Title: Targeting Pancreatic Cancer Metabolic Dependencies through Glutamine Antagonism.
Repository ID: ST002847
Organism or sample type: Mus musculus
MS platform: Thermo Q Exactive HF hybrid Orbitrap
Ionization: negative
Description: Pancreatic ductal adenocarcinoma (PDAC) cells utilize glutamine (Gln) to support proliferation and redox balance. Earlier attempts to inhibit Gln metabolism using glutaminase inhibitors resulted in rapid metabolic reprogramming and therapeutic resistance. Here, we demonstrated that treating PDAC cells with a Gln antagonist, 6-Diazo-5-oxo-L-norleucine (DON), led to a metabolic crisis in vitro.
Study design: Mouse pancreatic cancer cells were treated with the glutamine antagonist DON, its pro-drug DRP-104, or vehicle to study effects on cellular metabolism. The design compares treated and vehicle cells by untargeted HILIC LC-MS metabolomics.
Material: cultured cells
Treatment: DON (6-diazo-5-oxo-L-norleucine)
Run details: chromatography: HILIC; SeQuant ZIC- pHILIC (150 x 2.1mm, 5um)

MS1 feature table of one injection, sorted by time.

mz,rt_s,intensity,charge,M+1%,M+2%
169.9693,229,8.1e4,-,-,-
744.5524,229,5.3e4,1,56,-
78.0579,229,5.2e4,-,-,-
728.5576,229,5.1e4,1,58,-
487.9306,229,4.5e4,-,-,-
92.0240,229,3.8e4,-,-,-
78.0591,229,3.6e4,-,-,-
121.9826,229,3.6e4,-,-,-
874.6146,229,3.2e4,-,-,-
329.2871,229,3.0e4,-,-,-
78.0924,229,2.9e4,-,-,-
106.0400,229,2.7e4,-,-,-
168.0135,231,9.7e4,-,-,-
167.0208,231,7.5e4,-,-,-
91.0367,231,6.8e4,-,-,-
122.0086,231,6.5e4,-,-,-
121.9653,231,5.4e4,-,-,-
121.9875,231,5.3e4,-,-,-
78.0594,231,5.1e4,-,-,-
255.3078,231,4.3e4,-,-,-
78.0716,231,3.9e4,-,-,-
171.1377,231,3.4e4,-,-,-
281.3345,231,3.2e4,-,-,-
150.0010,231,2.7e4,-,-,-
167.9350,232,7.8e4,-,-,-
93.0175,232,6.1e4,-,-,-
134.8635,232,5.1e4,-,-,-
78.0704,232,5.0e4,-,-,-
121.9620,232,4.8e4,-,-,-
78.0590,232,3.7e4,-,-,-
832.6045,233,1.2e5,-,-,-
121.9848,233,8.6e4,-,-,-
78.0819,233,5.3e4,-,-,-
794.5531,233,4.0e4,-,-,-
167.0200,235,8.8e4,-,-,-
78.0698,235,4.2e4,-,-,-
848.5987,236,1.0e5,-,-,-
166.0920,236,5.8e4,-,-,-
94.9962,236,3.9e4,-,-,-
122.0082,238,5.6e4,-,-,-
209.0447,238,5.4e4,-,-,-
185.0810,238,3.4e4,-,-,-
181.9730,239,3.8e4,-,-,-
106.0398,243,6.8e4,-,-,-
255.1596,243,3.6e4,-,-,-
101.0594,244,1.1e5,-,-,-
115.0388,246,3.9e4,-,-,-
166.0919,247,5.7e4,-,-,-
255.3079,247,3.3e4,-,-,-
128.0161,251,1.3e5,-,-,-
134.8641,251,1.0e5,-,-,-
132.8666,252,2.0e5,-,-,-
131.0200,252,9.0e4,-,-,-
136.8616,254,3.3e4,-,-,-
106.0397,260,9.3e4,-,-,-
121.9872,262,3.1e4,-,-,-
203.8681,262,3.0e4,-,-,-
121.0285,265,1.9e5,1,6,-
121.0631,265,5.3e4,-,-,-
91.0050,265,4.1e4,-,-,-
94.9625,265,3.4e4,-,-,-
190.0535,266,1.7e5,-,-,-
143.9143,266,6.8e4,-,-,-
134.8933,266,4.7e4,-,-,-
164.8991,266,3.4e4,-,-,-
121.9879,266,2.7e4,-,-,-
162.9020,268,6.3e4,-,-,-
166.0928,268,5.0e4,-,-,-
91.0369,268,4.1e4,-,-,-
99.9244,268,3.8e4,-,-,-
94.9965,268,3.4e4,-,-,-
166.9815,269,3.1e4,-,-,-
143.1066,270,3.1e4,-,-,-
165.0775,273,3.0e4,-,-,-
127.8960,276,6.2e4,-,-,-
134.8641,277,8.9e4,-,-,-
121.9887,278,3.4e4,-,-,-
166.0916,279,5.8e4,-,-,-
106.0397,279,5.7e4,-,-,-
165.0776,279,3.4e4,-,-,-
165.0403,282,3.1e4,-,-,-
224.8026,282,2.7e4,-,-,-
120.9953,283,3.3e4,-,-,-
91.0049,284,3.7e4,-,-,-
106.0397,286,9.1e4,-,-,-
215.1029,287,3.8e4,-,-,-
134.0460,289,3.5e4,-,-,-
91.0368,291,4.0e4,-,-,-
94.9964,291,3.7e4,-,-,-
176.0378,293,2.2e5,-,-,-
121.9890,294,2.8e4,-,-,-
106.0397,296,5.0e4,-,-,-
94.9628,296,3.7e4,-,-,-
128.0339,297,3.0e4,-,-,-
166.0923,301,5.8e4,-,-,-
126.9037,304,1.0e5,-,-,-
166.0926,305,5.9e4,-,-,-
166.0155,305,5.6e4,-,-,-
157.1225,305,4.7e4,-,-,-
91.0055,305,3.4e4,-,-,-
